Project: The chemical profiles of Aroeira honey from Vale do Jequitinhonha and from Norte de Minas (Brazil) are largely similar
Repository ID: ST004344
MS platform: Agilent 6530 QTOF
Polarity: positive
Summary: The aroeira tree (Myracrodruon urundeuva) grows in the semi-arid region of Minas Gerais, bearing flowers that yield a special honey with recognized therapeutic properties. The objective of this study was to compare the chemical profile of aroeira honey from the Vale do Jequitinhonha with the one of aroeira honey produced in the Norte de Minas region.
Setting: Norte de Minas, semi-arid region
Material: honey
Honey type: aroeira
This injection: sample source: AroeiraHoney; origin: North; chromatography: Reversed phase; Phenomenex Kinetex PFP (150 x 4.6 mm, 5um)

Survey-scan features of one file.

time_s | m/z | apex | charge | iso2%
652 | 331.137 | 1.1e3 | - | -
652 | 325.214 | 1.0e3 | - | -
653 | 352.211 | 1.1e3 | - | -
653 | 335.141 | 9.9e2 | - | -
653 | 257.073 | 9.7e2 | - | -
653 | 195.103 | 1.4e3 | - | -
653 | 363.113 | 1.2e3 | - | -
653 | 275.142 | 1.0e3 | - | -
653 | 233.135 | 1.0e3 | - | -
653 | 125.987 | 9.3e2 | - | -
653 | 144.102 | 9.0e2 | - | -
654 | 223.097 | 1.1e3 | - | -
654 | 384.197 | 9.7e2 | - | -
654 | 114.066 | 9.7e2 | - | -
654 | 253.105 | 2.3e3 | - | -
654 | 347.204 | 2.2e3 | - | -
654 | 504.299 | 1.7e3 | - | -
654 | 311.139 | 1.1e3 | - | -
654 | 409.093 | 1.0e3 | - | -
654 | 348.120 | 1.0e3 | - | -
654 | 441.806 | 9.6e2 | - | -
654 | 357.186 | 9.5e2 | - | -
655 | 446.796 | 1.4e3 | - | -
655 | 477.822 | 1.0e3 | - | -
656 | 333.157 | 2.6e3 | - | -
656 | 427.101 | 2.4e3 | - | -
656 | 369.152 | 1.3e3 | - | -
656 | 441.298 | 1.2e3 | - | -
656 | 392.287 | 1.2e3 | - | -
656 | 399.143 | 9.9e2 | - | -
656 | 170.996 | 9.7e2 | - | -
656 | 318.165 | 2.2e3 | - | -
656 | 327.144 | 1.5e3 | - | -
656 | 137.098 | 1.4e3 | - | -
656 | 122.130 | 1.3e3 | - | -
656 | 149.116 | 9.0e2 | - | -
657 | 217.108 | 1.3e3 | - | -
657 | 523.232 | 9.6e2 | - | -
657 | 193.051 | 9.6e2 | - | -
657 | 352.096 | 9.4e2 | - | -
657 | 102.128 | 2.2e3 | - | -
657 | 325.103 | 2.1e3 | - | -
657 | 223.062 | 1.2e3 | - | -
657 | 283.114 | 1.0e3 | - | -
657 | 177.092 | 1.0e3 | - | -
658 | 319.086 | 3.3e3 | 1 | -
658 | 245.116 | 1.6e3 | - | -
658 | 285.123 | 1.4e3 | - | -
658 | 344.136 | 1.2e3 | - | -
658 | 257.097 | 1.0e3 | - | -
658 | 376.084 | 9.9e2 | - | -
658 | 313.176 | 9.9e2 | - | -
658 | 167.108 | 9.7e2 | - | -
658 | 166.959 | 9.7e2 | - | -
658 | 384.191 | 9.4e2 | - | -
658 | 263.127 | 3.4e3 | - | -
658 | 365.104 | 2.4e3 | - | -
658 | 123.116 | 1.3e3 | - | -
658 | 179.072 | 1.2e3 | - | -
659 | 150.120 | 1.7e3 | - | -
659 | 350.102 | 1.3e3 | - | -
659 | 363.110 | 1.0e3 | - | -
659 | 244.942 | 2.0e3 | - | -
659 | 475.324 | 1.3e3 | - | -
659 | 124.084 | 1.2e3 | - | -
659 | 134.892 | 1.0e3 | - | -
659 | 453.341 | 9.5e2 | - | -
659 | 122.055 | 9.0e2 | - | -
659 | 203.103 | 9.0e2 | - | -
660 | 321.131 | 3.1e3 | - | -
660 | 373.182 | 1.2e3 | - | -
660 | 241.070 | 1.1e3 | - | -
660 | 293.128 | 1.1e3 | - | -
660 | 216.979 | 1.0e3 | - | -
660 | 162.112 | 9.9e2 | - | -
660 | 341.264 | 9.5e2 | - | -
661 | 247.131 | 1.9e3 | - | -
661 | 135.080 | 1.3e3 | - | -
661 | 120.953 | 1.3e3 | - | -
661 | 130.067 | 1.0e3 | - | -
661 | 127.038 | 1.0e3 | - | -
661 | 133.102 | 9.0e2 | - | -
661 | 129.069 | 1.4e3 | - | -
661 | 281.134 | 1.3e3 | - | -
661 | 243.940 | 9.3e2 | - | -
661 | 163.120 | 9.0e2 | - | -
662 | 149.096 | 1.5e3 | - | -
662 | 217.045 | 1.2e3 | - | -
662 | 198.129 | 1.1e3 | - | -
662 | 349.184 | 1.0e3 | - | -
662 | 209.112 | 2.1e3 | - | -
662 | 261.131 | 1.8e3 | - | -
662 | 344.149 | 1.4e3 | - | -
662 | 132.101 | 1.3e3 | - | -
662 | 137.060 | 1.2e3 | - | -
662 | 185.071 | 1.1e3 | - | -
662 | 144.042 | 9.9e2 | - | -
663 | 323.140 | 2.3e3 | - | -
663 | 110.071 | 1.0e3 | - | -
663 | 124.991 | 9.3e2 | - | -
663 | 245.091 | 3.3e3 | - | -
663 | 227.117 | 2.5e3 | - | -
663 | 217.103 | 1.5e3 | - | -
663 | 170.997 | 1.2e3 | - | -
663 | 310.118 | 9.6e2 | - | -
664 | 353.302 | 1.6e3 | - | -
664 | 111.089 | 1.1e3 | - | -
664 | 111.010 | 9.3e2 | - | -
664 | 126.947 | 9.1e2 | - | -
664 | 274.172 | 1.7e3 | - | -
664 | 228.067 | 1.2e3 | - | -
664 | 137.964 | 1.1e3 | - | -
664 | 175.117 | 1.1e3 | - | -
665 | 347.201 | 1.3e3 | - | -
665 | 387.096 | 1.8e3 | - | -
665 | 351.136 | 1.3e3 | - | -
665 | 303.146 | 1.1e3 | - | -
665 | 401.117 | 1.1e3 | - | -
666 | 317.117 | 1.3e3 | - | -
666 | 134.892 | 1.2e3 | - | -
666 | 203.081 | 1.0e3 | - | -
666 | 281.043 | 1.0e3 | - | -
666 | 325.112 | 9.7e2 | - | -
666 | 285.132 | 1.7e3 | - | -
666 | 305.158 | 1.4e3 | - | -
666 | 231.109 | 1.3e3 | - | -
666 | 309.128 | 1.3e3 | - | -
666 | 943.991 | 1.3e3 | - | -
666 | 388.160 | 1.1e3 | - | -
667 | 247.086 | 2.1e3 | - | -
667 | 149.097 | 1.3e3 | - | -
667 | 285.128 | 1.7e3 | - | -
667 | 217.053 | 1.3e3 | - | -
667 | 289.129 | 1.2e3 | - | -
667 | 313.180 | 9.1e2 | - | -
668 | 287.146 | 1.9e3 | - | -
668 | 344.151 | 1.5e3 | - | -
668 | 137.096 | 1.4e3 | - | -
668 | 150.112 | 1.4e3 | - | -
668 | 120.044 | 1.2e3 | - | -
668 | 299.101 | 9.1e2 | - | -
668 | 340.178 | 3.4e3 | 2 | -
668 | 657.366 | 2.8e3 | 1 | -
668 | 201.081 | 1.4e3 | - | -
668 | 201.122 | 1.1e3 | - | -
668 | 401.110 | 1.1e3 | - | -
669 | 293.129 | 3.6e3 | - | -
669 | 401.181 | 1.4e3 | - | -
669 | 267.117 | 1.4e3 | - | -
669 | 148.040 | 1.0e3 | - | -
669 | 237.055 | 9.1e2 | - | -
669 | 362.217 | 2.3e3 | - | -
669 | 123.116 | 2.1e3 | - | -
669 | 444.244 | 1.8e3 | 1 | -
669 | 229.142 | 1.4e3 | - | -
669 | 348.161 | 1.1e3 | - | -
669 | 548.329 | 1.0e3 | - | -
669 | 371.128 | 9.7e2 | - | -
669 | 361.148 | 9.2e2 | - | -
670 | 165.091 | 2.1e3 | - | -
670 | 321.130 | 1.7e3 | - | -
670 | 149.064 | 1.4e3 | - | -
670 | 348.166 | 1.2e3 | - | -
670 | 153.091 | 2.5e3 | - | -
670 | 151.111 | 2.5e3 | - | -
670 | 281.045 | 1.2e3 | - | -
670 | 517.224 | 1.0e3 | - | -
670 | 415.126 | 9.0e2 | - | -
671 | 251.090 | 2.4e3 | - | -
671 | 370.134 | 1.5e3 | - | -
671 | 207.031 | 1.2e3 | - | -
671 | 311.149 | 1.1e3 | - | -
671 | 239.088 | 1.0e3 | - | -
671 | 133.101 | 9.6e2 | - | -
671 | 305.066 | 1.7e3 | - | -
671 | 355.164 | 1.5e3 | - | -
671 | 483.175 | 1.4e3 | - | -
671 | 248.093 | 1.3e3 | - | -
671 | 116.931 | 1.2e3 | - | -
671 | 271.114 | 1.0e3 | - | -
672 | 141.958 | 1.7e3 | - | -
672 | 294.131 | 1.0e3 | - | -
672 | 165.056 | 9.2e2 | - | -
672 | 160.991 | 2.8e3 | - | -
672 | 160.077 | 9.1e2 | - | -
673 | 139.111 | 1.3e3 | - | -
673 | 311.140 | 1.0e3 | - | -
673 | 265.141 | 2.5e3 | - | -
673 | 371.163 | 1.9e3 | - | -
673 | 182.190 | 1.6e3 | - | -
673 | 253.104 | 1.0e3 | - | -
673 | 120.953 | 1.0e3 | - | -
674 | 201.125 | 1.5e3 | - | -
674 | 135.044 | 1.6e3 | - | -
674 | 303.181 | 1.2e3 | - | -
674 | 231.148 | 1.1e3 | - | -
675 | 127.073 | 1.1e3 | - | -
675 | 118.065 | 2.0e3 | - | -
675 | 239.129 | 1.8e3 | - | -
675 | 144.044 | 1.7e3 | - | -
675 | 128.952 | 1.4e3 | - | -
675 | 125.097 | 1.0e3 | - | -
676 | 122.131 | 1.4e3 | - | -
676 | 243.124 | 9.7e2 | - | -
676 | 149.110 | 9.4e2 | - | -
676 | 105.034 | 9.4e2 | - | -
676 | 109.075 | 2.1e3 | - | -
676 | 253.106 | 2.1e3 | - | -
676 | 239.125 | 1.5e3 | - | -
676 | 245.082 | 1.4e3 | - | -
676 | 100.933 | 1.3e3 | - | -
676 | 195.101 | 1.2e3 | - | -
676 | 449.203 | 1.0e3 | - | -
676 | 119.087 | 9.4e2 | - | -
677 | 391.228 | 1.3e3 | - | -
677 | 229.142 | 1.1e3 | - | -
677 | 331.106 | 1.1e3 | - | -
677 | 299.157 | 9.2e2 | - | -
677 | 443.798 | 9.0e2 | - | -
677 | 150.119 | 1.5e3 | - | -
677 | 233.135 | 9.4e2 | - | -
678 | 273.100 | 1.8e3 | - | -
678 | 267.119 | 3.2e3 | - | -
678 | 308.089 | 1.2e3 | - | -
678 | 254.079 | 1.1e3 | - | -
678 | 349.180 | 1.1e3 | - | -
678 | 130.065 | 1.0e3 | - | -
679 | 211.132 | 2.3e3 | - | -
679 | 271.152 | 1.7e3 | - | -
679 | 135.116 | 1.5e3 | - | -
679 | 299.110 | 1.5e3 | - | -
679 | 382.147 | 1.4e3 | - | -
679 | 201.122 | 1.3e3 | - | -
679 | 313.175 | 1.3e3 | - | -
679 | 116.930 | 1.0e3 | - | -
679 | 325.273 | 1.0e3 | - | -
679 | 114.066 | 1.0e3 | - | -
679 | 281.098 | 9.4e2 | - | -
679 | 144.100 | 9.2e2 | - | -
680 | 273.170 | 2.5e3 | - | -
680 | 317.117 | 1.6e3 | - | -
680 | 701.391 | 1.7e3 | - | -
680 | 311.142 | 1.3e3 | - | -
680 | 179.071 | 1.2e3 | - | -
680 | 151.076 | 1.0e3 | - | -
680 | 111.010 | 1.0e3 | - | -
681 | 297.237 | 1.7e3 | - | -
681 | 388.166 | 1.4e3 | - | -
681 | 370.173 | 1.3e3 | - | -
681 | 441.799 | 1.2e3 | - | -
681 | 141.091 | 1.1e3 | - | -
681 | 394.300 | 1.1e3 | - | -
681 | 285.135 | 9.8e2 | - | -
681 | 329.171 | 2.7e3 | - | -
681 | 315.155 | 2.2e3 | - | -
682 | 247.082 | 1.3e3 | - | -
682 | 307.111 | 1.3e3 | - | -
682 | 420.202 | 1.2e3 | - | -
682 | 143.062 | 1.1e3 | - | -
682 | 351.152 | 1.1e3 | - | -
682 | 161.097 | 9.6e2 | - | -
682 | 255.119 | 2.5e3 | - | -
682 | 150.113 | 1.7e3 | - | -
682 | 236.045 | 1.7e3 | - | -
682 | 223.064 | 1.3e3 | - | -
682 | 133.101 | 1.2e3 | - | -
682 | 295.113 | 1.1e3 | - | -
682 | 153.133 | 1.0e3 | - | -
682 | 393.203 | 1.0e3 | - | -
683 | 221.066 | 2.3e3 | - | -
683 | 193.017 | 2.2e3 | - | -
683 | 449.791 | 1.5e3 | - | -
683 | 110.072 | 1.4e3 | - | -
683 | 382.146 | 1.2e3 | - | -
683 | 273.004 | 1.1e3 | - | -
683 | 281.044 | 9.6e2 | - | -
683 | 246.043 | 3.6e3 | - | -
683 | 597.309 | 3.5e3 | 1 | -
683 | 537.144 | 3.3e3 | 1 | -
683 | 264.055 | 3.2e3 | - | -
683 | 225.016 | 2.9e3 | - | -
683 | 387.052 | 2.9e3 | - | -
683 | 231.067 | 2.6e3 | - | -
683 | 108.057 | 1.9e3 | - | -
683 | 177.993 | 1.9e3 | - | -
683 | 389.119 | 1.9e3 | - | -
683 | 217.036 | 1.9e3 | - | -
683 | 363.114 | 1.7e3 | - | -
683 | 179.000 | 1.6e3 | - | -
683 | 350.102 | 1.6e3 | - | -
683 | 191.001 | 1.4e3 | - | -
683 | 149.114 | 1.2e3 | - | -
683 | 455.030 | 1.2e3 | - | -
683 | 393.118 | 1.2e3 | - | -
683 | 335.140 | 1.1e3 | - | -
683 | 575.090 | 1.1e3 | - | -
683 | 271.088 | 1.1e3 | - | -
683 | 240.996 | 1.1e3 | - | -
683 | 316.994 | 9.9e2 | - | -
684 | 210.969 | 2.0e3 | - | -
684 | 220.026 | 1.8e3 | - | -
684 | 213.043 | 1.5e3 | - | -
684 | 483.169 | 1.4e3 | - | -
684 | 239.090 | 1.2e3 | - | -
684 | 107.049 | 1.2e3 | - | -
684 | 174.089 | 1.2e3 | - | -
684 | 271.116 | 1.2e3 | - | -
684 | 377.084 | 1.1e3 | - | -
684 | 245.073 | 1.1e3 | - | -
684 | 451.020 | 1.0e3 | - | -
684 | 114.091 | 1.0e3 | - | -
684 | 324.972 | 9.7e2 | - | -
684 | 367.141 | 2.2e3 | - | -
684 | 287.017 | 1.8e3 | - | -
684 | 122.128 | 1.6e3 | - | -
684 | 262.975 | 1.5e3 | - | -
684 | 369.100 | 1.3e3 | - | -
684 | 245.080 | 1.2e3 | - | -
684 | 253.102 | 1.2e3 | - | -
684 | 194.995 | 1.2e3 | - | -
684 | 332.140 | 1.0e3 | - | -
684 | 377.179 | 1.0e3 | - | -
684 | 339.137 | 9.6e2 | - | -
684 | 253.145 | 9.2e2 | - | -
684 | 330.172 | 9.0e2 | - | -
685 | 130.065 | 3.1e3 | - | -
685 | 488.270 | 2.2e3 | - | -
685 | 232.066 | 1.7e3 | - | -
685 | 167.035 | 1.7e3 | - | -
685 | 441.297 | 1.6e3 | - | -
685 | 384.193 | 1.3e3 | - | -
685 | 227.059 | 1.0e3 | - | -
685 | 179.106 | 9.3e2 | - | -
685 | 186.148 | 1.4e3 | - | -
685 | 943.993 | 1.3e3 | - | -
685 | 339.230 | 1.3e3 | - | -
685 | 352.098 | 1.2e3 | - | -
685 | 210.149 | 1.2e3 | - | -
685 | 393.193 | 1.0e3 | - | -
685 | 263.089 | 9.5e2 | - | -
686 | 267.113 | 1.8e3 | - | -
686 | 165.054 | 1.5e3 | - | -
686 | 279.156 | 1.2e3 | - | -
686 | 261.128 | 1.7e3 | - | -
686 | 149.094 | 9.6e2 | - | -
686 | 265.146 | 9.1e2 | - | -
687 | 174.093 | 1.4e3 | - | -
687 | 372.168 | 1.1e3 | - | -
687 | 270.087 | 1.3e3 | - | -
687 | 216.980 | 1.1e3 | - | -
687 | 163.120 | 1.1e3 | - | -
687 | 128.953 | 9.7e2 | - | -
688 | 144.045 | 1.5e3 | - | -
688 | 100.932 | 1.2e3 | - | -
688 | 128.950 | 1.2e3 | - | -
688 | 155.106 | 1.0e3 | - | -
689 | 163.074 | 2.2e3 | - | -
689 | 207.032 | 1.4e3 | - | -
689 | 429.239 | 9.6e2 | - | -
689 | 250.086 | 9.1e2 | - | -
689 | 303.147 | 1.6e3 | - | -
689 | 269.063 | 1.1e3 | - | -
689 | 419.311 | 9.5e2 | - | -
690 | 121.028 | 2.5e3 | - | -
690 | 283.145 | 1.7e3 | - | -
690 | 150.121 | 1.7e3 | - | -
690 | 293.135 | 1.1e3 | - | -
690 | 384.202 | 3.7e3 | - | -
690 | 348.122 | 1.8e3 | - | -
690 | 309.125 | 1.5e3 | - | -
690 | 392.186 | 1.2e3 | - | -
690 | 172.038 | 1.1e3 | - | -
690 | 195.099 | 1.1e3 | - | -
691 | 297.240 | 2.3e3 | - | -
691 | 355.171 | 2.2e3 | - | -
691 | 235.093 | 2.2e3 | - | -
691 | 149.058 | 1.9e3 | - | -
691 | 745.419 | 1.3e3 | - | -
691 | 240.139 | 1.3e3 | - | -
691 | 449.794 | 1.2e3 | - | -
691 | 281.044 | 1.1e3 | - | -
691 | 136.077 | 1.1e3 | - | -
691 | 134.095 | 9.0e2 | - | -
691 | 267.117 | 2.8e3 | - | -
691 | 331.106 | 2.3e3 | - | -
691 | 296.129 | 1.5e3 | - | -
691 | 245.079 | 1.2e3 | - | -
691 | 111.088 | 1.2e3 | - | -
691 | 377.148 | 1.1e3 | - | -
691 | 349.182 | 1.1e3 | - | -
691 | 436.183 | 1.1e3 | - | -
692 | 339.229 | 1.4e3 | - | -
692 | 300.160 | 1.2e3 | - | -
692 | 410.177 | 1.2e3 | - | -
692 | 126.967 | 1.1e3 | - | -
692 | 384.704 | 1.1e3 | - | -
692 | 239.124 | 1.0e3 | - | -
692 | 231.083 | 9.6e2 | - | -
692 | 171.149 | 3.2e3 | - | -
692 | 387.189 | 2.2e3 | - | -
